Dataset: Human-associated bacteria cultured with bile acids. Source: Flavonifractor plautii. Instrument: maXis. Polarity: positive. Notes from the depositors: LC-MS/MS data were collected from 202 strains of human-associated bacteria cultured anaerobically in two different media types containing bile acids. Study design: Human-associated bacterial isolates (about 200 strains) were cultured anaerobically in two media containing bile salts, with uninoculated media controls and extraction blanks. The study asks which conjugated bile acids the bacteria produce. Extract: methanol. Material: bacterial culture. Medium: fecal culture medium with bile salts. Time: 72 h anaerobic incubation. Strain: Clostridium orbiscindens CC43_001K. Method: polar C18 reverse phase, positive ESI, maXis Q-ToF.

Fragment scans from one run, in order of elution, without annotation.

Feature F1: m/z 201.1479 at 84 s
m/e & RelativeIntensity \\
175.1198 & 100.0 \\
86.0970 & 56.7 \\
116.0737 & 21.3 \\
156.1127 & 17.6 \\
158.0919 & 15.7 \\
84.0439 & 14.5 \\
128.9549 & 13.6 \\
132.1038 & 13.5 \\
130.0962 & 12.2 \\
194.1221 & 10.4 \\

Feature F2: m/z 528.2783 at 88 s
m/e & RelativeIntensity \\
500.2816 & 100.0 \\
189.0881 & 37.3 \\
269.1228 & 35.6 \\
371.2375 & 32.9 \\
528.2748 & 26.8 \\
112.0899 & 23.7 \\
483.2511 & 22.9 \\
501.2931 & 22.6 \\
241.1272 & 21.4 \\
173.1311 & 20.5 \\

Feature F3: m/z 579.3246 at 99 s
m/e & RelativeIntensity \\
579.3279 & 100.0 \\
253.1689 & 55.8 \\
416.2606 & 32.7 \\
263.1780 & 29.6 \\
292.1286 & 29.4 \\
449.2222 & 25.5 \\
288.2012 & 22.1 \\
185.1034 & 19.3 \\
396.2133 & 19.0 \\
293.1074 & 16.0 \\

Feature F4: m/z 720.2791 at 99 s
m/e & RelativeIntensity \\
720.2789 & 100.0 \\
633.2492 & 32.3 \\
702.2855 & 16.7 \\
487.1819 & 14.5 \\
267.1342 & 13.9 \\
343.1173 & 10.9 \\
623.2346 & 10.1 \\
615.2401 & 9.5 \\
397.0690 & 9.3 \\
513.4820 & 9.2 \\

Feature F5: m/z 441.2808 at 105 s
m/e & RelativeIntensity \\
212.1049 & 100.0 \\
229.1306 & 60.6 \\
184.1093 & 32.3 \\
86.0999 & 20.5 \\
167.0818 & 19.9 \\
175.1191 & 17.6 \\
215.1386 & 17.2 \\
330.1382 & 16.6 \\
125.0707 & 15.9 \\
86.0620 & 15.3 \\

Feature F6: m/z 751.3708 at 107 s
m/e & RelativeIntensity \\
751.3686 & 100.0 \\
622.0330 & 30.2 \\
244.1718 & 28.6 \\
711.9441 & 21.7 \\
97.0303 & 16.5 \\
380.1620 & 15.7 \\
390.0361 & 15.0 \\
526.3085 & 14.2 \\
464.3704 & 13.9 \\
733.3726 & 13.7 \\

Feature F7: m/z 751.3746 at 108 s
m/e & RelativeIntensity \\
751.3688 & 100.0 \\
597.3372 & 17.0 \\
380.1610 & 16.8 \\
469.2731 & 16.8 \\
526.2838 & 15.8 \\
617.5436 & 14.0 \\
377.1133 & 13.0 \\
84.0454 & 11.1 \\
152.0552 & 11.1 \\
421.2299 & 10.9 \\

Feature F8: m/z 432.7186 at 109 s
m/e & RelativeIntensity \\
280.1168 & 100.0 \\
158.1216 & 30.7 \\
217.1160 & 30.5 \\
143.1167 & 27.9 \\
365.1818 & 27.0 \\
216.1026 & 25.1 \\
244.1282 & 25.1 \\
281.1248 & 22.1 \\
286.1383 & 19.7 \\
262.1113 & 16.7 \\

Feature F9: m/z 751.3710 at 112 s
m/e & RelativeIntensity \\
751.3680 & 100.0 \\
244.1678 & 29.0 \\
301.1862 & 17.2 \\
283.1111 & 15.7 \\
526.2997 & 13.7 \\
451.2081 & 9.7 \\
245.1689 & 7.8 \\
302.1897 & 7.8 \\
382.2132 & 6.6 \\
479.6703 & 6.5 \\

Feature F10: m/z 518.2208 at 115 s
m/e & RelativeIntensity \\
236.1299 & 100.0 \\
86.0979 & 71.9 \\
173.0584 & 43.6 \\
145.0588 & 37.4 \\
262.1084 & 36.6 \\
259.0894 & 28.6 \\
215.1499 & 25.5 \\
187.1069 & 23.4 \\
230.1435 & 23.4 \\
450.1667 & 21.4 \\

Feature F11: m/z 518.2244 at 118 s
m/e & RelativeIntensity \\
236.1291 & 100.0 \\
215.1419 & 53.5 \\
254.1418 & 34.0 \\
450.1595 & 25.4 \\
255.1388 & 23.4 \\
173.1260 & 22.5 \\
244.0913 & 20.8 \\
501.2214 & 20.8 \\
237.1331 & 17.7 \\
86.0983 & 16.6 \\

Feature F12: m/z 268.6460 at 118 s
m/e & RelativeIntensity \\
211.1451 & 100.0 \\
183.1498 & 26.0 \\
253.1665 & 12.9 \\
212.1490 & 7.2 \\
98.0606 & 6.3 \\
120.0821 & 5.2 \\
141.1032 & 4.9 \\
175.1207 & 4.5 \\

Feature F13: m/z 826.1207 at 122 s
m/e & RelativeIntensity \\
622.0297 & 100.0 \\
188.0711 & 36.1 \\
205.0985 & 16.3 \\
623.0330 & 14.3 \\
146.0604 & 4.3 \\

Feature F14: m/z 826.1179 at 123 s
m/e & RelativeIntensity \\
622.0289 & 100.0 \\
188.0718 & 39.7 \\
205.0980 & 14.1 \\
623.0321 & 13.9 \\
189.0747 & 5.8 \\

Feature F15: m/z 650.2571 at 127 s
m/e & RelativeIntensity \\
236.1307 & 100.0 \\
254.1394 & 26.1 \\
147.0761 & 24.9 \\
447.1250 & 24.5 \\
205.1009 & 20.8 \\
261.0532 & 18.7 \\
279.0679 & 17.8 \\
632.2619 & 17.8 \\
97.0381 & 15.5 \\
188.0789 & 13.9 \\

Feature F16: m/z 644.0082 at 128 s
m/e & RelativeIntensity \\
644.0093 & 100.0 \\
152.0596 & 37.5 \\
414.1974 & 30.8 \\
642.3254 & 25.4 \\
97.0296 & 18.0 \\
186.0864 & 16.6 \\
175.0721 & 14.9 \\
308.0890 & 14.5 \\
316.1708 & 14.5 \\
641.3351 & 14.5 \\

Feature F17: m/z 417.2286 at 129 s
m/e & RelativeIntensity \\
136.0776 & 100.0 \\
86.0978 & 58.4 \\
188.0722 & 49.8 \\
129.1024 & 44.1 \\
155.0849 & 34.4 \\
84.0821 & 31.6 \\
239.1169 & 21.9 \\
181.1006 & 20.2 \\
129.0635 & 19.5 \\
169.1382 & 19.1 \\

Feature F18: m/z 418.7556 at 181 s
m/e & RelativeIntensity \\
116.0720 & 100.0 \\
398.2173 & 89.8 \\
110.0723 & 64.9 \\
251.1513 & 30.0 \\
399.2275 & 26.8 \\
223.1554 & 23.8 \\
86.0963 & 19.3 \\
120.0821 & 17.0 \\
380.2046 & 15.3 \\
358.2095 & 14.5 \\

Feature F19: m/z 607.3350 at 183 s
m/e & RelativeIntensity \\
230.1140 & 100.0 \\
365.2190 & 19.1 \\
337.2241 & 18.1 \\
213.1610 & 13.6 \\
136.0758 & 10.3 \\
213.0890 & 10.2 \\
185.1660 & 10.1 \\
231.1192 & 9.3 \\
183.1497 & 8.3 \\
594.3286 & 7.6 \\

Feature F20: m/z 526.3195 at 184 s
m/e & RelativeIntensity \\
86.0978 & 100.0 \\
310.1851 & 39.4 \\
292.1725 & 38.3 \\
231.1704 & 33.6 \\
293.1605 & 30.7 \\
354.6993 & 27.0 \\
229.1558 & 23.5 \\
118.0868 & 21.5 \\
217.1323 & 21.1 \\
233.1674 & 14.7 \\

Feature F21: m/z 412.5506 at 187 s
m/e & RelativeIntensity \\
86.0971 & 100.0 \\
120.0822 & 30.8 \\
324.1652 & 24.7 \\
406.7067 & 17.7 \\
346.1746 & 11.7 \\
407.6976 & 10.8 \\
364.6898 & 9.6 \\
213.1254 & 9.4 \\
323.1658 & 8.1 \\
407.1981 & 8.0 \\

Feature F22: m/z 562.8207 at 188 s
m/e & RelativeIntensity \\
245.1131 & 100.0 \\
199.1445 & 40.8 \\
171.1494 & 22.1 \\
342.1829 & 21.4 \\
455.2634 & 17.9 \\
86.0982 & 13.2 \\
120.0803 & 12.3 \\
217.1345 & 11.8 \\
227.1024 & 8.3 \\
554.3290 & 7.7 \\

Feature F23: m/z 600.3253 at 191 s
m/e & RelativeIntensity \\
360.1920 & 100.0 \\
263.1395 & 66.8 \\
361.1929 & 19.4 \\
296.1986 & 18.1 \\
197.1288 & 15.6 \\
169.1340 & 9.1 \\
395.2696 & 8.1 \\
264.1419 & 7.7 \\
195.1124 & 6.0 \\
298.1743 & 5.1 \\

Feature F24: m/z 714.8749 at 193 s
m/e & RelativeIntensity \\
223.0753 & 100.0 \\
298.2115 & 66.7 \\
548.2389 & 66.2 \\
199.1454 & 60.5 \\
159.0803 & 38.4 \\
584.3044 & 37.2 \\
171.1500 & 36.4 \\
136.0741 & 35.4 \\
326.1702 & 29.8 \\
585.3040 & 26.5 \\

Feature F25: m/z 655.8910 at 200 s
m/e & RelativeIntensity \\
360.1944 & 100.0 \\
263.1403 & 36.3 \\
361.1913 & 16.3 \\
230.1171 & 8.5 \\
213.1146 & 7.0 \\
444.2471 & 5.5 \\
296.1922 & 5.3 \\
86.0962 & 4.9 \\
126.0541 & 4.7 \\
409.2860 & 4.7 \\

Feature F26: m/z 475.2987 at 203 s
m/e & RelativeIntensity \\
229.1560 & 100.0 \\
398.2209 & 83.2 \\
110.0722 & 41.6 \\
399.2206 & 21.7 \\
223.1564 & 19.9 \\
251.1533 & 18.7 \\
230.1573 & 12.8 \\
86.0961 & 12.2 \\
211.1465 & 9.6 \\
183.1523 & 9.0 \\

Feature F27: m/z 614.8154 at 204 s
m/e & RelativeIntensity \\
86.0967 & 100.0 \\
189.1258 & 87.4 \\
417.1783 & 70.3 \\
277.1555 & 66.6 \\
249.1601 & 58.0 \\
136.0759 & 42.0 \\
502.2614 & 41.3 \\
530.2587 & 31.9 \\
440.2196 & 30.7 \\
245.1298 & 24.4 \\

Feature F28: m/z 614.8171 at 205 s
m/e & RelativeIntensity \\
86.0979 & 100.0 \\
189.1223 & 50.3 \\
249.1599 & 49.3 \\
136.0775 & 33.2 \\
417.1755 & 29.0 \\
440.2212 & 26.4 \\
277.1562 & 22.0 \\
217.1316 & 18.8 \\
530.2671 & 14.4 \\
405.2155 & 14.0 \\

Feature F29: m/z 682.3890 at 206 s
m/e & RelativeIntensity \\
360.1917 & 100.0 \\
263.1407 & 32.9 \\
340.1651 & 23.9 \\
213.1251 & 22.5 \\
361.1929 & 21.9 \\
453.2500 & 16.4 \\
226.1207 & 11.9 \\
653.3600 & 11.4 \\
296.1967 & 10.0 \\
197.1287 & 9.8 \\

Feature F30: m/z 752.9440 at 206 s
m/e & RelativeIntensity \\
360.1931 & 100.0 \\
263.1392 & 20.6 \\
361.1978 & 14.6 \\
197.1304 & 6.3 \\
213.1272 & 5.1 \\
116.0718 & 4.7 \\
523.8207 & 4.6 \\
474.2799 & 4.4 \\
126.0570 & 4.2 \\

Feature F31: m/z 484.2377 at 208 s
m/e & RelativeIntensity \\
171.1504 & 100.0 \\
474.2128 & 42.2 \\
199.1485 & 36.8 \\
104.0542 & 30.1 \\
424.6743 & 23.4 \\
451.7259 & 19.6 \\
456.2642 & 19.6 \\
105.0536 & 19.2 \\
425.6802 & 18.4 \\
172.1490 & 15.8 \\

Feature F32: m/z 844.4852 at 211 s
m/e & RelativeIntensity \\
229.1576 & 100.0 \\
360.1911 & 35.7 \\
86.0976 & 29.7 \\
215.1385 & 18.7 \\
310.2171 & 18.2 \\
358.1945 & 18.0 \\
616.8285 & 16.4 \\
183.1544 & 13.7 \\
330.1618 & 13.5 \\
844.4929 & 13.2 \\

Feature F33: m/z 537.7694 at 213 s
m/e & RelativeIntensity \\
233.1654 & 100.0 \\
261.1627 & 68.0 \\
120.0824 & 62.4 \\
279.1707 & 34.8 \\
219.1507 & 21.9 \\
86.0997 & 15.7 \\
121.0867 & 14.6 \\
247.1458 & 12.9 \\
148.0035 & 12.8 \\
411.2608 & 12.7 \\

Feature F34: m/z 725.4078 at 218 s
m/e & RelativeIntensity \\
326.2093 & 100.0 \\
229.1560 & 29.5 \\
340.1634 & 13.5 \\
213.1256 & 12.2 \\
453.2466 & 12.2 \\
136.0725 & 11.4 \\
86.0962 & 10.8 \\
609.3395 & 10.8 \\
200.1447 & 10.7 \\
454.2499 & 10.5 \\

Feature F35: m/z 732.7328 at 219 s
m/e & RelativeIntensity \\
326.2068 & 100.0 \\
213.1246 & 57.4 \\
185.1617 & 32.7 \\
340.1626 & 23.9 \\
199.1446 & 23.6 \\
568.8094 & 21.6 \\
341.1435 & 19.2 \\
592.3476 & 19.2 \\
610.3332 & 17.7 \\
136.0754 & 17.1 \\

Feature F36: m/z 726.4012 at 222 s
m/e & RelativeIntensity \\
326.2072 & 100.0 \\
229.1521 & 37.1 \\
340.1567 & 35.5 \\
453.2452 & 25.7 \\
213.1651 & 23.9 \\
213.1293 & 21.0 \\
261.1219 & 19.3 \\
185.1622 & 15.6 \\
107.1241 & 14.9 \\
183.1492 & 14.0 \\

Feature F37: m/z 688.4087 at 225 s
m/e & RelativeIntensity \\
250.1204 & 100.0 \\
363.2036 & 88.4 \\
222.1259 & 52.3 \\
211.1458 & 45.9 \\
335.2079 & 31.4 \\
364.2018 & 31.2 \\
183.1501 & 30.7 \\
460.2588 & 30.7 \\
223.1272 & 28.6 \\
326.2068 & 21.4 \\

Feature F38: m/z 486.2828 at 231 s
m/e & RelativeIntensity \\
486.2812 & 100.0 \\
411.2485 & 15.6 \\
138.8998 & 9.5 \\
237.0764 & 9.4 \\
276.9962 & 9.2 \\
384.1587 & 8.9 \\
278.9670 & 8.7 \\
344.1836 & 8.7 \\
473.2310 & 8.5 \\
346.0398 & 8.4 \\

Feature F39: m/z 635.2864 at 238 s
m/e & RelativeIntensity \\
247.0736 & 100.0 \\
248.0804 & 43.9 \\
104.0547 & 38.8 \\
219.0811 & 32.2 \\
187.1114 & 23.0 \\
174.0596 & 20.9 \\
201.0720 & 14.8 \\
105.0579 & 13.6 \\
171.0779 & 12.8 \\
616.7681 & 12.8 \\

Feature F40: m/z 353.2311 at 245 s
m/e & RelativeIntensity \\
353.2312 & 100.0 \\
209.0387 & 10.8 \\
232.0355 & 10.4 \\
288.9815 & 9.7 \\
229.0822 & 9.1 \\
270.9748 & 9.0 \\
200.0376 & 8.8 \\
201.1152 & 8.8 \\
159.1162 & 8.6 \\
199.0238 & 8.6 \\

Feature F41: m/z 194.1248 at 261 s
m/e & RelativeIntensity \\
135.0446 & 100.0 \\
107.0508 & 50.2 \\
136.0504 & 16.1 \\
180.9131 & 11.6 \\
192.1131 & 7.6 \\
164.9850 & 6.8 \\
102.9501 & 6.2 \\
93.9753 & 5.9 \\
150.0751 & 5.3 \\
186.9315 & 5.2 \\

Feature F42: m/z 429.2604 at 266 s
m/e & RelativeIntensity \\
429.2598 & 100.0 \\
353.2589 & 9.3 \\
293.2056 & 8.9 \\
368.8091 & 7.7 \\
394.8743 & 7.3 \\
171.1222 & 6.9 \\
122.1099 & 6.7 \\
245.1541 & 6.6 \\
291.0491 & 6.6 \\
327.3198 & 6.3 \\

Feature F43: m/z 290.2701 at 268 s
m/e & RelativeIntensity \\
242.2471 & 100.0 \\
290.2728 & 71.5 \\
88.0761 & 44.6 \\
243.2477 & 24.9 \\
223.0694 & 20.4 \\
272.2634 & 14.9 \\
242.1196 & 14.3 \\
105.0720 & 13.8 \\
232.8810 & 13.1 \\
249.8609 & 13.1 \\

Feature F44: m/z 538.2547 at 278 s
m/e & RelativeIntensity \\
538.2568 & 100.0 \\
227.0682 & 15.4 \\
86.0973 & 13.6 \\
520.2452 & 13.2 \\
184.0717 & 12.9 \\
303.0497 & 12.7 \\
388.0262 & 10.7 \\
209.1167 & 9.9 \\
309.8081 & 9.9 \\
298.1371 & 9.4 \\

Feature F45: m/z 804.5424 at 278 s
m/e & RelativeIntensity \\
804.5462 & 100.0 \\
385.1877 & 12.3 \\
588.3073 & 11.8 \\
231.1386 & 11.6 \\
549.9495 & 10.2 \\
120.0802 & 9.4 \\
172.9669 & 7.8 \\
452.9284 & 7.8 \\
634.9795 & 7.8 \\
528.8687 & 7.7 \\

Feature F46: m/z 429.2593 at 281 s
m/e & RelativeIntensity \\
429.2635 & 100.0 \\
411.2571 & 15.3 \\
222.8884 & 10.5 \\
407.2599 & 10.3 \\
264.8542 & 9.8 \\
164.9270 & 9.3 \\
166.9017 & 9.1 \\
91.0579 & 9.0 \\
124.9389 & 8.6 \\
231.1683 & 8.4 \\

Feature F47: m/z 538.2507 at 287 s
m/e & RelativeIntensity \\
538.2509 & 100.0 \\
502.2239 & 13.2 \\
520.2420 & 12.5 \\
184.0760 & 9.8 \\
522.2318 & 7.2 \\
503.2362 & 5.6 \\
521.2454 & 4.9 \\
104.1062 & 3.8 \\
161.0037 & 3.8 \\
504.2236 & 3.7 \\

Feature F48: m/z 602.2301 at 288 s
m/e & RelativeIntensity \\
544.2672 & 100.0 \\
545.2634 & 21.3 \\
546.2809 & 14.7 \\
524.2845 & 13.4 \\
578.2509 & 12.4 \\
560.2551 & 12.2 \\
409.8508 & 11.3 \\
360.9312 & 10.7 \\
362.7768 & 10.2 \\
545.3036 & 9.8 \\

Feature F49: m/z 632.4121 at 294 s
m/e & RelativeIntensity \\
355.2644 & 100.0 \\
356.2676 & 30.4 \\
465.2525 & 24.7 \\
373.2743 & 19.5 \\
447.2426 & 18.9 \\
431.2780 & 11.8 \\
466.2567 & 9.4 \\
483.2657 & 6.8 \\
374.2782 & 5.6 \\

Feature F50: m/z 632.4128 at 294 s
m/e & RelativeIntensity \\
355.2642 & 100.0 \\
465.2525 & 25.7 \\
356.2669 & 24.8 \\
373.2740 & 21.7 \\
431.2768 & 19.5 \\
447.2447 & 12.0 \\
374.2757 & 7.0 \\
483.2643 & 6.1 \\
466.2557 & 6.0 \\
432.2830 & 4.7 \\

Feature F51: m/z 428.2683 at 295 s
m/e & RelativeIntensity \\
355.2640 & 100.0 \\
356.2672 & 25.6 \\
373.2715 & 7.8 \\
411.2219 & 6.3 \\
245.1529 & 5.0 \\
337.2528 & 4.3 \\

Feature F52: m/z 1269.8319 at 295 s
m/e & RelativeIntensity \\
861.5445 & 100.0 \\
862.5482 & 50.5 \\
453.2617 & 12.2 \\
863.5482 & 11.1 \\
454.2625 & 7.6 \\
855.5153 & 5.4 \\
864.5568 & 4.9 \\
856.5319 & 4.3 \\

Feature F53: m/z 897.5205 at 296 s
m/e & RelativeIntensity \\
489.2357 & 100.0 \\
491.2321 & 37.5 \\
490.2373 & 29.9 \\
453.2588 & 15.8 \\
431.2846 & 13.9 \\
492.2394 & 12.6 \\
355.2590 & 5.6 \\
861.5629 & 4.4 \\
855.5249 & 4.3 \\

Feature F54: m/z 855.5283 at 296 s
m/e & RelativeIntensity \\
855.5321 & 100.0 \\
465.2504 & 74.1 \\
447.2469 & 38.5 \\
453.2648 & 27.0 \\
448.2545 & 16.4 \\
431.2664 & 14.4 \\
484.2619 & 12.1 \\
483.2590 & 12.0 \\
466.2486 & 11.6 \\
355.2471 & 8.1 \\

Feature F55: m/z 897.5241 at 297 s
m/e & RelativeIntensity \\
489.2329 & 100.0 \\
491.2328 & 33.5 \\
490.2386 & 21.8 \\
453.2611 & 16.0 \\
431.2800 & 11.3 \\
492.2386 & 10.0 \\
454.2665 & 6.6 \\
80.9485 & 5.1 \\
862.5691 & 4.4 \\
432.2795 & 4.3 \\

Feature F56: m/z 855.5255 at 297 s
m/e & RelativeIntensity \\
855.5266 & 100.0 \\
465.2517 & 51.9 \\
447.2478 & 36.0 \\
466.2577 & 20.3 \\
453.2555 & 18.6 \\
432.2891 & 9.6 \\
448.2351 & 8.9 \\
653.9049 & 7.9 \\
414.2953 & 7.4 \\
483.2592 & 6.5 \\

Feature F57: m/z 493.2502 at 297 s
m/e & RelativeIntensity \\
465.2542 & 100.0 \\
447.2382 & 48.1 \\
431.2731 & 35.4 \\
429.2335 & 23.1 \\
448.2456 & 17.5 \\
466.2610 & 16.2 \\
483.2668 & 11.3 \\
432.2761 & 10.7 \\
411.2236 & 10.3 \\
395.0669 & 9.6 \\

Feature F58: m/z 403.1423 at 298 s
m/e & RelativeIntensity \\
373.0929 & 100.0 \\
374.0896 & 16.9 \\
161.0593 & 13.1 \\
355.0836 & 13.1 \\
258.0449 & 12.6 \\
344.0954 & 12.6 \\
365.1056 & 12.3 \\
375.1145 & 12.3 \\
403.1369 & 12.3 \\
107.0842 & 11.5 \\

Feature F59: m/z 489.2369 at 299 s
m/e & RelativeIntensity \\
453.2583 & 100.0 \\
447.2435 & 72.2 \\
465.2554 & 55.9 \\
80.9490 & 43.7 \\
431.2819 & 43.7 \\
432.2737 & 30.1 \\
433.2430 & 19.8 \\
489.2387 & 15.2 \\
430.2227 & 14.2 \\
483.2644 & 13.8 \\

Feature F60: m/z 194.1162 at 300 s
m/e & RelativeIntensity \\
135.0449 & 100.0 \\
107.0483 & 73.7 \\
79.0560 & 14.9 \\
135.0931 & 10.4 \\
170.9129 & 10.0 \\
180.9057 & 9.4 \\
136.0471 & 8.8 \\
93.0716 & 8.3 \\
109.1148 & 8.3 \\
90.0421 & 8.1 \\

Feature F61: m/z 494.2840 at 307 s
m/e & RelativeIntensity \\
494.2902 & 100.0 \\
447.2436 & 7.3 \\
288.8668 & 7.1 \\
425.1218 & 6.5 \\
156.9832 & 6.4 \\
220.9399 & 6.3 \\
80.9493 & 6.1 \\
188.9088 & 6.0 \\
349.7952 & 5.9 \\
352.8308 & 5.6 \\

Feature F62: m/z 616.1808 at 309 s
m/e & RelativeIntensity \\
616.1786 & 100.0 \\
540.0008 & 83.3 \\
455.9893 & 22.4 \\
216.9241 & 17.4 \\
480.8704 & 17.4 \\
418.9646 & 16.7 \\
204.9261 & 16.4 \\
410.9891 & 16.0 \\
198.9809 & 15.3 \\
271.9316 & 14.9 \\

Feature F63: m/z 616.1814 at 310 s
m/e & RelativeIntensity \\
616.1788 & 100.0 \\
557.1620 & 36.5 \\
540.0067 & 27.9 \\
558.1725 & 25.0 \\
477.9928 & 16.4 \\
274.9314 & 13.2 \\
478.9688 & 13.2 \\
115.9646 & 11.3 \\
256.8988 & 11.3 \\
453.7757 & 11.3 \\

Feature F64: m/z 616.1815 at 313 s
m/e & RelativeIntensity \\
616.1769 & 100.0 \\
557.1646 & 33.4 \\
540.0112 & 27.7 \\
475.9983 & 9.5 \\
312.9362 & 9.3 \\
120.0820 & 8.9 \\
558.1857 & 8.9 \\
525.2331 & 8.8 \\
555.1757 & 8.2 \\
599.2236 & 8.2 \\

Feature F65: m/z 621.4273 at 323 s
m/e & RelativeIntensity \\
540.0068 & 100.0 \\
477.9877 & 38.5 \\
558.0189 & 30.1 \\
475.9958 & 21.8 \\
413.9773 & 15.3 \\
393.9740 & 13.9 \\
331.9551 & 11.0 \\
455.9879 & 10.0 \\
415.9752 & 9.2 \\
541.0086 & 9.2 \\

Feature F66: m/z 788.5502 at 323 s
m/e & RelativeIntensity \\
788.5481 & 100.0 \\
90.9783 & 23.7 \\
230.9145 & 16.8 \\
164.9299 & 11.6 \\
537.8245 & 10.7 \\
670.2665 & 10.4 \\
319.9462 & 10.2 \\
425.9359 & 10.2 \\
446.0560 & 10.2 \\
226.9530 & 10.0 \\

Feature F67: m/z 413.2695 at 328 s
m/e & RelativeIntensity \\
413.2649 & 100.0 \\
250.0250 & 15.9 \\
292.9429 & 12.2 \\
281.0795 & 11.0 \\
183.9778 & 10.4 \\
395.8939 & 8.8 \\
80.9465 & 8.6 \\
215.1063 & 8.6 \\
176.9444 & 8.2 \\
170.0303 & 7.1 \\

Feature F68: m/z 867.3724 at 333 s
m/e & RelativeIntensity \\
453.1667 & 100.0 \\
454.1713 & 26.9 \\
455.1659 & 11.7 \\

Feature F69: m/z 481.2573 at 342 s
m/e & RelativeIntensity \\
435.2497 & 100.0 \\
436.2570 & 18.2 \\
421.4093 & 12.8 \\
156.0638 & 11.7 \\
186.9221 & 11.7 \\
289.1348 & 11.4 \\
346.8751 & 10.5 \\
135.1142 & 10.3 \\
356.1934 & 10.1 \\
335.2312 & 9.9 \\

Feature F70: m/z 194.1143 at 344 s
m/e & RelativeIntensity \\
135.0445 & 100.0 \\
107.0503 & 97.4 \\
86.9484 & 11.8 \\
188.9179 & 11.4 \\
118.9227 & 10.4 \\
167.0717 & 9.2 \\
121.9855 & 9.0 \\
154.9462 & 9.0 \\
172.9559 & 8.8 \\
99.0042 & 8.2 \\

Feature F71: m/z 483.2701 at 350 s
m/e & RelativeIntensity \\
437.2618 & 100.0 \\
438.2689 & 28.4 \\
143.0911 & 17.5 \\
200.1683 & 15.8 \\
439.2920 & 12.6 \\
284.8507 & 11.2 \\
399.2264 & 11.0 \\
431.2405 & 10.7 \\
453.2363 & 10.7 \\
90.9777 & 10.5 \\

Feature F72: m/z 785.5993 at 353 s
m/e & RelativeIntensity \\
357.2778 & 100.0 \\
358.2828 & 30.2 \\
339.2717 & 14.4 \\
215.1851 & 9.7 \\
221.1566 & 9.6 \\
201.1699 & 6.0 \\
359.2834 & 5.1 \\
175.1504 & 4.6 \\
261.1833 & 4.5 \\
229.1999 & 4.4 \\

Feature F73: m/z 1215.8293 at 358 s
m/e & RelativeIntensity \\
823.5384 & 100.0 \\
824.5438 & 47.4 \\
829.5539 & 20.5 \\
437.2635 & 14.1 \\
825.5455 & 13.5 \\
830.5630 & 5.2 \\
431.2592 & 4.4 \\

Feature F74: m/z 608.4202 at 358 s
m/e & RelativeIntensity \\
357.2791 & 100.0 \\
358.2834 & 22.8 \\
449.2557 & 19.6 \\
431.2478 & 11.2 \\
467.2689 & 5.8 \\

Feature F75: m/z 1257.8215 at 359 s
m/e & RelativeIntensity \\
473.2411 & 100.0 \\
475.2394 & 33.7 \\
474.2435 & 22.9 \\
865.5304 & 8.2 \\
476.2458 & 6.5 \\
867.5383 & 5.0 \\
866.5321 & 4.0 \\

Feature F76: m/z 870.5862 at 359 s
m/e & RelativeIntensity \\
337.2735 & 100.0 \\
475.2412 & 71.7 \\
478.2958 & 54.3 \\
82.9443 & 23.4 \\
479.2971 & 22.1 \\
338.2726 & 20.4 \\
473.2381 & 14.9 \\
437.2641 & 13.8 \\
474.2379 & 13.4 \\
479.2531 & 10.5 \\

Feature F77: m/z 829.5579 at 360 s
m/e & RelativeIntensity \\
437.2648 & 100.0 \\
437.1945 & 29.0 \\
438.2695 & 25.3 \\
415.2814 & 18.4 \\
438.1961 & 6.8 \\
825.5536 & 5.5 \\
829.5531 & 5.4 \\
184.0732 & 4.9 \\
455.2729 & 4.8 \\
357.2800 & 4.3 \\

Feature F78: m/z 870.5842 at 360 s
m/e & RelativeIntensity \\
475.2363 & 100.0 \\
337.2706 & 98.4 \\
478.2937 & 76.7 \\
474.2487 & 50.7 \\
437.2689 & 43.9 \\
473.2397 & 23.8 \\
479.3013 & 23.6 \\
476.2444 & 23.1 \\
338.2779 & 20.4 \\
460.2780 & 19.0 \\

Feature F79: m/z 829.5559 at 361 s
m/e & RelativeIntensity \\
437.2641 & 100.0 \\
438.2673 & 18.3 \\
437.1959 & 11.1 \\
829.5467 & 6.5 \\
415.2796 & 6.4 \\
184.0719 & 4.9 \\
636.3820 & 4.2 \\
435.2530 & 4.1 \\

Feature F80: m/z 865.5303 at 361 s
m/e & RelativeIntensity \\
473.2396 & 100.0 \\
475.2403 & 61.5 \\
474.2391 & 22.8 \\
438.2661 & 21.6 \\
476.2354 & 16.8 \\
437.2614 & 15.5 \\
476.2974 & 13.3 \\
475.7915 & 12.3 \\
449.2604 & 7.8 \\
825.5308 & 7.5 \\

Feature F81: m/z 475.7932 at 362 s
m/e & RelativeIntensity \\
449.2595 & 100.0 \\
431.2420 & 76.9 \\
80.9482 & 64.5 \\
437.2613 & 56.4 \\
415.2800 & 56.0 \\
280.1485 & 41.8 \\
337.2744 & 37.1 \\
271.1491 & 33.7 \\
467.2641 & 31.7 \\
240.0993 & 30.6 \\

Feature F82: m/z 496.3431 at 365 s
m/e & RelativeIntensity \\
184.0743 & 100.0 \\
86.0973 & 13.3 \\
437.2648 & 11.6 \\
124.9970 & 8.8 \\
185.0756 & 7.5 \\
87.0990 & 5.2 \\

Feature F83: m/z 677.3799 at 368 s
m/e & RelativeIntensity \\
200.9524 & 100.0 \\
140.0672 & 87.4 \\
336.9258 & 67.5 \\
515.3082 & 61.6 \\
213.1206 & 47.5 \\
542.3231 & 45.0 \\
101.9207 & 44.2 \\
381.9981 & 42.5 \\
256.8991 & 41.7 \\
340.9138 & 39.2 \\

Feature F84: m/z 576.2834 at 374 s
m/e & RelativeIntensity \\
459.2479 & 100.0 \\
574.4811 & 69.2 \\
104.1078 & 55.5 \\
460.2541 & 20.5 \\
518.3193 & 18.8 \\
313.2767 & 18.6 \\
437.1951 & 16.1 \\
519.2722 & 16.1 \\
236.9223 & 15.4 \\
133.9719 & 13.5 \\

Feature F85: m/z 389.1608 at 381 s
m/e & RelativeIntensity \\
247.0431 & 100.0 \\
323.0783 & 78.1 \\
287.0562 & 76.8 \\
305.0645 & 72.6 \\
211.0285 & 71.6 \\
229.0358 & 62.3 \\
288.0626 & 21.2 \\
184.8850 & 20.5 \\
248.0438 & 20.5 \\
325.0481 & 19.8 \\

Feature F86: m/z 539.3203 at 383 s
m/e & RelativeIntensity \\
539.3198 & 100.0 \\
200.9530 & 37.3 \\
485.2693 & 16.2 \\
217.0867 & 7.0 \\
335.8369 & 6.4 \\
537.2557 & 6.3 \\
323.1276 & 6.1 \\
358.1686 & 6.1 \\
299.1372 & 5.9 \\
400.9868 & 5.3 \\

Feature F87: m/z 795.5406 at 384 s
m/e & RelativeIntensity \\
795.5447 & 100.0 \\
226.9504 & 13.5 \\
321.1543 & 12.8 \\
458.9795 & 12.1 \\
454.9258 & 11.6 \\
534.1550 & 11.4 \\
178.0517 & 10.9 \\
184.0751 & 10.7 \\
236.9330 & 10.7 \\
754.9481 & 10.7 \\

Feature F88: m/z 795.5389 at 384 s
m/e & RelativeIntensity \\
795.5379 & 100.0 \\
378.1711 & 12.8 \\
585.7842 & 8.8 \\
390.9281 & 8.6 \\
236.9275 & 8.4 \\
354.8720 & 8.4 \\
453.7787 & 8.1 \\
406.9789 & 7.9 \\
545.2479 & 7.6 \\
168.0090 & 7.4 \\

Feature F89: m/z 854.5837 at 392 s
m/e & RelativeIntensity \\
854.5811 & 100.0 \\
226.9529 & 96.4 \\
794.6013 & 38.3 \\
582.8632 & 36.3 \\
327.0077 & 31.6 \\
510.2217 & 30.1 \\
798.6529 & 26.9 \\
204.0876 & 26.4 \\
579.7782 & 25.4 \\
648.8274 & 25.4 \\

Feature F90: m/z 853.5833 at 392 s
m/e & RelativeIntensity \\
853.5908 & 100.0 \\
200.9519 & 13.1 \\
310.9271 & 9.2 \\
794.5937 & 8.4 \\
670.5983 & 8.0 \\
811.0526 & 8.0 \\
151.0790 & 7.9 \\
90.9759 & 7.2 \\
771.9701 & 7.1 \\
204.0918 & 7.0 \\

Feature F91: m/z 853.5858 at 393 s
m/e & RelativeIntensity \\
853.5822 & 100.0 \\
670.6127 & 22.1 \\
446.9128 & 17.4 \\
794.5980 & 15.0 \\
90.9759 & 14.7 \\
158.9673 & 10.0 \\
771.5891 & 9.3 \\
494.0071 & 8.6 \\
716.2691 & 8.3 \\
252.8723 & 7.4 \\

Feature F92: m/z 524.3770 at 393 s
m/e & RelativeIntensity \\
184.0731 & 100.0 \\
339.2859 & 38.2 \\
184.8881 & 21.9 \\
307.2751 & 11.5 \\
323.1002 & 11.3 \\
340.2961 & 10.9 \\
158.9923 & 10.7 \\
465.2296 & 10.7 \\
294.8969 & 10.1 \\
128.9584 & 8.9 \\

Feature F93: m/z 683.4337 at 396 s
m/e & RelativeIntensity \\
683.4360 & 100.0 \\
226.9496 & 13.3 \\
343.2245 & 12.0 \\
198.8680 & 8.6 \\
158.9645 & 7.9 \\
346.8018 & 7.6 \\
319.1875 & 7.4 \\
294.8656 & 7.3 \\
487.2859 & 7.3 \\
680.4653 & 7.1 \\

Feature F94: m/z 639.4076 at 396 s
m/e & RelativeIntensity \\
639.4080 & 100.0 \\
184.0730 & 15.2 \\
538.3094 & 11.0 \\
400.8951 & 9.6 \\
607.3625 & 9.0 \\
299.9876 & 8.0 \\
230.1117 & 6.9 \\
252.8838 & 6.9 \\
267.8952 & 6.9 \\
335.9664 & 6.7 \\

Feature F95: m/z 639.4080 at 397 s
m/e & RelativeIntensity \\
639.4086 & 100.0 \\
226.9532 & 12.4 \\
512.2012 & 6.7 \\
342.2100 & 6.6 \\
277.1220 & 6.3 \\
372.8218 & 6.2 \\
434.7661 & 6.2 \\
294.9518 & 5.9 \\
184.9825 & 5.6 \\
637.1237 & 5.3 \\

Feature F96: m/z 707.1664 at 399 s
m/e & RelativeIntensity \\
184.0737 & 100.0 \\
707.1699 & 73.3 \\
185.0770 & 20.7 \\
124.9997 & 11.1 \\
86.0976 & 10.0 \\
226.9525 & 9.1 \\
437.1899 & 7.8 \\
402.8539 & 7.2 \\
208.1442 & 6.3 \\
268.9464 & 6.1 \\

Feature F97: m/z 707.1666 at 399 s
m/e & RelativeIntensity \\
184.0736 & 100.0 \\
707.1702 & 38.0 \\
185.0747 & 13.7 \\
90.9769 & 4.7 \\
216.1025 & 4.2 \\
226.9624 & 4.2 \\
227.9538 & 4.1 \\

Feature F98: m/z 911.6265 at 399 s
m/e & RelativeIntensity \\
911.6310 & 100.0 \\
226.9519 & 26.0 \\
90.9770 & 16.3 \\
295.0685 & 11.5 \\
500.8426 & 11.3 \\
506.1093 & 10.3 \\
771.6037 & 9.9 \\
286.9867 & 9.3 \\
556.1382 & 8.9 \\
229.0355 & 8.5 \\

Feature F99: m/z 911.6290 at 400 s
m/e & RelativeIntensity \\
911.6327 & 100.0 \\
226.9516 & 49.5 \\
282.2807 & 21.1 \\
158.9671 & 19.2 \\
544.3416 & 14.2 \\
899.8760 & 13.2 \\
503.1553 & 12.9 \\
554.3299 & 12.6 \\
640.8561 & 12.6 \\
352.8056 & 11.6 \\

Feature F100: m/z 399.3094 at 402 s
m/e & RelativeIntensity \\
399.3080 & 100.0 \\
298.2676 & 12.8 \\
184.8856 & 10.5 \\
155.1003 & 6.3 \\
252.2628 & 6.3 \\
93.0730 & 6.1 \\
189.0152 & 6.0 \\
299.2726 & 5.9 \\
356.1814 & 5.6 \\
283.2614 & 5.2 \\

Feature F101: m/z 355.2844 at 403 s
m/e & RelativeIntensity \\
355.2822 & 100.0 \\
211.1499 & 19.7 \\
90.9771 & 19.3 \\
184.8906 & 14.4 \\
270.1865 & 11.6 \\
119.0523 & 10.9 \\
117.0356 & 10.7 \\
95.0890 & 9.4 \\
87.0278 & 9.0 \\
115.0579 & 9.0 \\

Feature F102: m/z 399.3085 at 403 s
m/e & RelativeIntensity \\
399.3063 & 100.0 \\
298.2745 & 18.2 \\
245.9014 & 7.3 \\
179.0057 & 6.0 \\
105.0700 & 5.9 \\
247.9305 & 5.3 \\
196.2033 & 5.2 \\
116.9668 & 5.1 \\
147.0823 & 4.9 \\
86.0977 & 4.8 \\

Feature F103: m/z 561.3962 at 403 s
m/e & RelativeIntensity \\
561.3950 & 100.0 \\
559.5123 & 18.0 \\
90.9799 & 15.8 \\
425.2188 & 14.8 \\
219.0596 & 10.8 \\
449.2265 & 9.6 \\
427.7377 & 9.3 \\
178.0557 & 8.9 \\
446.9009 & 8.3 \\
559.6257 & 8.3 \\

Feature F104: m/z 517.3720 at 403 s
m/e & RelativeIntensity \\
517.3762 & 100.0 \\
257.2767 & 11.3 \\
184.8877 & 10.6 \\
242.8531 & 10.5 \\
477.2827 & 8.6 \\
245.2065 & 8.0 \\
174.0288 & 7.7 \\
185.0053 & 6.9 \\
334.0934 & 6.9 \\
80.9474 & 6.7 \\

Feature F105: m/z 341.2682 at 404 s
m/e & RelativeIntensity \\
341.2663 & 100.0 \\
107.0902 & 10.6 \\
298.2925 & 9.7 \\
97.1016 & 8.8 \\
83.0837 & 8.4 \\
139.1141 & 8.4 \\
111.0778 & 8.1 \\
128.1099 & 7.9 \\
137.0931 & 7.7 \\
250.2494 & 7.0 \\

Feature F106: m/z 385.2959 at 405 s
m/e & RelativeIntensity \\
184.8883 & 100.0 \\
120.0674 & 44.7 \\
80.9467 & 39.0 \\
383.2859 & 38.2 \\
185.8817 & 37.4 \\
211.9113 & 37.4 \\
369.2381 & 31.7 \\
76.0258 & 29.3 \\
210.1359 & 29.3 \\
288.1669 & 29.3 \\

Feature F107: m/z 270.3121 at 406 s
m/e & RelativeIntensity \\
270.3145 & 100.0 \\
186.2225 & 50.3 \\
187.2258 & 16.3 \\
88.0761 & 8.6 \\
85.1047 & 5.6 \\
184.2109 & 5.5 \\
122.1069 & 5.1 \\
157.0927 & 4.9 \\
231.1222 & 4.5 \\
226.1328 & 4.4 \\

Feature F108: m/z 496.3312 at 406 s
m/e & RelativeIntensity \\
496.3307 & 100.0 \\
158.9644 & 53.2 \\
226.9536 & 50.9 \\
90.9789 & 18.1 \\
184.0720 & 10.8 \\
226.8802 & 7.9 \\
369.0965 & 7.6 \\
420.1538 & 7.3 \\
433.3172 & 7.3 \\
449.2676 & 6.6 \\

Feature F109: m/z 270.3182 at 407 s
m/e & RelativeIntensity \\
270.3168 & 100.0 \\
186.2225 & 42.8 \\
187.2270 & 8.0 \\
188.1048 & 6.5 \\
107.0885 & 6.0 \\
178.1608 & 5.3 \\
192.1872 & 5.2 \\
149.0714 & 5.1 \\
188.0908 & 4.8 \\
184.2078 & 4.6 \\

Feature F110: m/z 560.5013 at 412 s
m/e & RelativeIntensity \\
560.5027 & 100.0 \\
82.9493 & 8.2 \\
90.9759 & 8.0 \\
184.0760 & 6.2 \\
320.2005 & 5.5 \\
357.1967 & 5.5 \\
378.9033 & 5.0 \\
186.8813 & 4.6 \\
216.9222 & 4.5 \\
128.9569 & 4.4 \\

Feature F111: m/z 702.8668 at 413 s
m/e & RelativeIntensity \\
226.9519 & 100.0 \\
184.0737 & 56.3 \\
158.9674 & 22.6 \\
362.9293 & 20.7 \\
90.9771 & 8.3 \\
430.9097 & 7.2 \\
185.0773 & 6.5 \\
294.8705 & 6.4 \\
699.9834 & 6.1 \\
310.9273 & 5.1 \\

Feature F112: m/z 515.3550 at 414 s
m/e & RelativeIntensity \\
515.3536 & 100.0 \\
512.5076 & 42.8 \\
256.2659 & 23.9 \\
283.2655 & 18.9 \\
257.2835 & 16.0 \\
479.0052 & 16.0 \\
496.4721 & 14.7 \\
257.2646 & 14.4 \\
102.0912 & 13.9 \\
444.3262 & 11.5 \\

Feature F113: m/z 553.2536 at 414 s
m/e & RelativeIntensity \\
553.2546 & 100.0 \\
551.6317 & 20.1 \\
550.6295 & 16.2 \\
184.8886 & 8.9 \\
419.1803 & 7.9 \\
80.9499 & 5.7 \\
234.8962 & 5.6 \\
166.0656 & 4.8 \\
216.9263 & 4.2 \\
236.9070 & 3.5 \\

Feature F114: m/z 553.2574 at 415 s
m/e & RelativeIntensity \\
553.2541 & 100.0 \\
550.6266 & 21.6 \\
551.6342 & 8.2 \\
437.2602 & 6.5 \\
90.9748 & 5.0 \\
297.2796 & 3.3 \\
287.2531 & 3.1 \\
301.2133 & 3.1 \\
95.0893 & 3.0 \\
307.1814 & 3.0 \\

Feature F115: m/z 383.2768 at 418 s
m/e & RelativeIntensity \\
383.2766 & 100.0 \\
117.9605 & 16.4 \\
83.0879 & 10.3 \\
103.0235 & 7.7 \\
121.0277 & 7.2 \\
143.0898 & 7.2 \\
185.8887 & 7.2 \\
82.0640 & 6.9 \\
365.3261 & 6.4 \\
189.1370 & 5.9 \\

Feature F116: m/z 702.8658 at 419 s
m/e & RelativeIntensity \\
226.9530 & 100.0 \\
184.0744 & 47.0 \\
158.9641 & 29.0 \\
90.9765 & 17.7 \\
362.9213 & 10.0 \\
294.9400 & 6.1 \\
185.0797 & 5.0 \\
200.9532 & 4.4 \\
330.0902 & 4.3 \\

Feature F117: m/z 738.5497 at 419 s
m/e & RelativeIntensity \\
738.5483 & 100.0 \\
691.5042 & 20.7 \\
184.0760 & 12.9 \\
90.9761 & 12.7 \\
226.9528 & 12.6 \\
735.4852 & 9.9 \\
673.5039 & 9.3 \\
682.4798 & 7.3 \\
692.4977 & 6.9 \\
736.4747 & 4.9 \\

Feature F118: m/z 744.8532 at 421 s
m/e & RelativeIntensity \\
200.9532 & 100.0 \\
226.9518 & 32.5 \\
336.9305 & 30.3 \\
158.9689 & 12.8 \\
473.9135 & 10.5 \\
472.8898 & 9.7 \\
603.5570 & 9.0 \\
742.8162 & 8.0 \\
404.9140 & 7.6 \\
742.5525 & 7.3 \\
